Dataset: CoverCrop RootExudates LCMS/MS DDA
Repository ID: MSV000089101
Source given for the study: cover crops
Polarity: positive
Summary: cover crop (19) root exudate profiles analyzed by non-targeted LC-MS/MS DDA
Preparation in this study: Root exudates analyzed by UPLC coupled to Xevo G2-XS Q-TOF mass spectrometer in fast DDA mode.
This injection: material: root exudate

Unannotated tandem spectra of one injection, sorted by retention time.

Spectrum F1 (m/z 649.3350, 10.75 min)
Peak m/z,norm. int.
87.047,47
133.098,39
153.048,52
166.108,92
289.174,42
306.254,41
325.206,45
337.182,72
369.166,73
371.173,41
412.225,100
514.922,48
605.273,48
608.944,72
621.892,53
628.006,52
631.290,45
640.729,100

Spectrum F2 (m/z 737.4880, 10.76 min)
Peak m/z,norm. int.
89.065,60
105.077,100
191.075,39
299.183,66
318.228,52
362.305,32
413.133,43
443.090,44
495.269,34
512.201,36
540.742,32
645.374,47
673.933,57
681.390,97
697.356,49
699.416,44
699.461,64
719.413,38

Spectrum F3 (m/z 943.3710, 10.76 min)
Peak m/z,norm. int.
299.317,1
373.173,1
469.125,3
500.242,1
616.387,1
686.224,1
711.728,1
727.271,1
751.058,1
794.689,2
814.311,2
825.429,2
826.529,1
848.333,2
864.359,1
893.406,1
906.821,2
943.366,100

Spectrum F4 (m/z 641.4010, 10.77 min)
Peak m/z,norm. int.
81.033,45
135.028,47
171.112,45
214.146,92
215.147,100
219.116,50
225.128,65
284.172,55
308.198,48
334.331,55
472.281,50
501.348,58
513.295,68
514.297,62
528.633,47
602.230,83
602.266,50
610.405,56

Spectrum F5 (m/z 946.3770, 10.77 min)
Peak m/z,norm. int.
259.112,3
454.193,8
631.313,6
645.741,6
645.870,6
736.700,4
765.309,6
774.296,13
786.333,4
817.319,5
817.815,10
860.837,6
864.915,3
887.910,5
910.923,4
915.837,5
928.524,3
946.366,100

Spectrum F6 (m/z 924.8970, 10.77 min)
Peak m/z,norm. int.
155.072,56
241.110,59
259.111,56
295.690,71
319.232,66
431.287,100
482.435,61
530.111,76
654.597,66
675.699,66
711.286,59
782.383,59
783.326,68
812.401,68
816.426,59
854.591,66
867.272,61
893.461,68

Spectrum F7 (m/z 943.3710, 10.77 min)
Peak m/z,norm. int.
219.173,2
591.217,2
685.239,4
686.426,4
693.067,4
698.306,2
721.718,4
773.447,3
775.068,2
793.709,3
848.324,2
880.591,3
885.190,2
910.357,3
926.048,2
938.786,4
943.357,100
943.384,39

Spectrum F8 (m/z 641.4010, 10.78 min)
Peak m/z,norm. int.
101.061,41
105.067,33
165.096,32
179.120,25
196.136,100
210.153,38
211.147,29
215.158,48
228.161,28
309.161,58
330.178,27
359.163,37
513.292,73
550.338,49
560.971,35
599.209,26
607.378,61
638.946,32

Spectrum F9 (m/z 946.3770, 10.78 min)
Peak m/z,norm. int.
173.126,15
349.076,15
453.172,24
520.205,14
605.382,21
643.244,16
647.228,35
688.036,13
708.357,14
774.272,22
775.298,26
808.834,17
811.408,15
817.323,25
861.220,19
862.558,13
885.613,20
946.391,100

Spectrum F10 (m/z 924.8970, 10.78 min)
Peak m/z,norm. int.
155.071,100
176.027,77
355.242,85
410.161,53
423.303,68
427.433,57
464.298,81
515.838,60
519.318,81
580.315,85
773.400,79
843.119,74
855.135,53
883.505,79
884.491,70
896.210,55
898.997,57
910.151,81

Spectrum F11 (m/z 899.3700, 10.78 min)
Peak m/z,norm. int.
523.462,1
761.303,1
770.808,1
804.835,1
899.367,100

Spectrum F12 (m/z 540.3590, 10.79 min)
Peak m/z,norm. int.
115.076,38
133.085,40
173.125,70
203.139,24
211.152,54
259.122,49
333.141,49
387.292,28
425.169,25
428.267,24
431.138,25
432.134,23
490.394,27
492.306,29
504.397,48
513.221,24
518.313,34
540.351,100

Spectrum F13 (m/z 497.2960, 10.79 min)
Peak m/z,norm. int.
95.084,20
121.067,21
133.098,20
135.045,100
135.053,52
145.101,23
147.116,37
149.132,19
210.121,60
230.105,18
232.107,44
281.145,21
299.169,18
377.334,38
423.311,24
439.319,33
457.328,41
475.286,28

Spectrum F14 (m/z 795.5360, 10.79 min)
Peak m/z,norm. int.
99.047,4
157.118,3
166.091,2
175.135,2
227.128,2
232.123,3
385.173,3
496.163,4
669.169,3
706.420,3
716.391,2
721.469,3
753.978,2
756.376,3
769.961,4
777.559,4
778.413,3
795.548,100

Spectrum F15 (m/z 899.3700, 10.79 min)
Peak m/z,norm. int.
633.289,1
727.300,1
779.458,1
847.346,1
899.366,100

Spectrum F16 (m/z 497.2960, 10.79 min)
Peak m/z,norm. int.
89.061,66
115.080,49
128.064,50
135.043,96
153.054,87
199.159,51
247.252,57
253.160,55
275.171,49
275.277,55
287.272,60
327.085,100
339.183,51
411.333,54
439.316,64
453.306,51
457.310,77
457.334,61

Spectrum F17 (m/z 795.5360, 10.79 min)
Peak m/z,norm. int.
103.058,4
188.107,6
312.800,2
382.718,3
401.157,2
492.353,2
517.299,2
612.001,2
621.407,3
637.298,2
637.327,2
653.415,2
713.351,2
728.221,2
755.392,2
786.297,3
788.446,2
795.540,100

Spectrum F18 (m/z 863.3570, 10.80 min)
Peak m/z,norm. int.
210.152,1
295.130,2
376.060,1
485.219,1
502.280,3
502.687,1
574.486,2
689.704,3
734.301,1
750.331,1
751.574,1
768.312,1
790.613,3
811.862,3
815.359,1
817.489,2
823.295,4
863.358,100

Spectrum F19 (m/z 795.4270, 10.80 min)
Peak m/z,norm. int.
89.056,79
105.073,82
210.116,47
231.254,100
254.219,88
313.193,72
373.225,60
382.705,46
399.248,53
435.331,53
474.342,46
500.322,47
620.320,77
621.909,68
628.025,75
769.326,46
784.224,58
789.468,54

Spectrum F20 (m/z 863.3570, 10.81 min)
Peak m/z,norm. int.
157.119,1
295.242,2
299.171,1
381.144,2
385.182,1
455.238,1
498.296,1
622.649,1
623.657,1
679.179,1
694.079,1
718.295,1
773.746,1
820.455,1
845.451,2
856.761,1
857.293,2
863.357,100

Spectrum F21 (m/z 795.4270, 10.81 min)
Peak m/z,norm. int.
105.068,34
133.081,8
144.069,8
166.094,7
188.104,9
204.110,10
210.131,11
232.126,9
351.208,7
353.175,10
366.040,9
440.026,28
466.241,9
595.334,9
661.899,7
683.384,26
787.452,12
795.431,100

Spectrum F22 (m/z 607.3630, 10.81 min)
Peak m/z,norm. int.
89.059,47
124.082,44
166.068,40
184.072,51
237.149,84
269.190,47
278.202,41
286.219,41
301.071,67
310.333,47
386.176,40
431.205,41
467.189,60
477.308,46
505.308,41
548.409,100
567.241,53
573.401,50

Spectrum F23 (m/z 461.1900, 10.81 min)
Peak m/z,norm. int.
119.087,16
122.086,16
170.999,17
207.022,37
277.199,15
316.760,16
325.292,15
353.199,43
353.211,41
353.231,58
380.180,19
384.829,17
390.259,42
418.240,100
419.285,23
420.260,29
421.247,42
425.201,17

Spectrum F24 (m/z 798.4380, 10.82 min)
Peak m/z,norm. int.
177.125,1
255.240,1
285.167,1
418.214,1
471.145,1
528.283,2
539.677,1
592.863,1
600.299,1
610.826,1
619.276,1
627.359,1
681.925,1
757.435,1
784.561,1
784.832,1
786.800,1
798.442,100

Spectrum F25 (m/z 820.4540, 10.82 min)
Peak m/z,norm. int.
199.169,55
211.111,43
281.192,66
385.179,86
407.299,50
459.272,100
493.242,57
518.075,47
588.144,43
638.867,47
639.399,45
653.244,52
741.506,95
753.514,45
764.350,64
794.448,53
803.328,45
812.505,45

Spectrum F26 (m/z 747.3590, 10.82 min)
Peak m/z,norm. int.
205.779,1
227.157,1
385.174,12
385.189,12
385.211,5
386.182,3
397.198,2
417.131,1
499.977,1
518.122,2
578.363,3
612.413,2
627.376,1
628.322,1
655.838,2
688.434,1
736.288,2
747.366,100

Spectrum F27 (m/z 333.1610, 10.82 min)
Peak m/z,norm. int.
97.102,3
218.115,6
219.116,5
220.130,7
231.115,3
233.138,3
262.108,4
263.108,100
264.097,5
264.111,31
277.122,9
277.136,4
290.144,4
291.135,3

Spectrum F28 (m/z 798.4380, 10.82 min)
Peak m/z,norm. int.
139.048,1
231.066,1
251.145,1
253.161,1
301.065,1
385.182,1
401.152,1
422.314,1
453.182,1
517.258,1
607.328,1
620.365,1
628.297,1
665.430,1
715.355,1
757.328,1
783.329,1
798.442,100

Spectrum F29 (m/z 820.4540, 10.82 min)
Peak m/z,norm. int.
70.064,1
95.088,1
117.093,1
175.996,3
350.221,2
359.252,1
385.175,1
419.181,1
452.784,1
550.258,2
569.849,1
570.495,1
605.845,1
674.354,3
688.683,2
706.951,1
724.880,2
820.456,100

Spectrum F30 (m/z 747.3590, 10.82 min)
Peak m/z,norm. int.
105.073,2
281.195,4
298.100,3
313.159,1
385.115,2
385.172,21
385.189,10
526.322,2
621.861,1
628.345,1
662.271,1
668.435,2
689.494,1
705.399,1
716.315,1
733.058,1
741.434,1
747.370,100
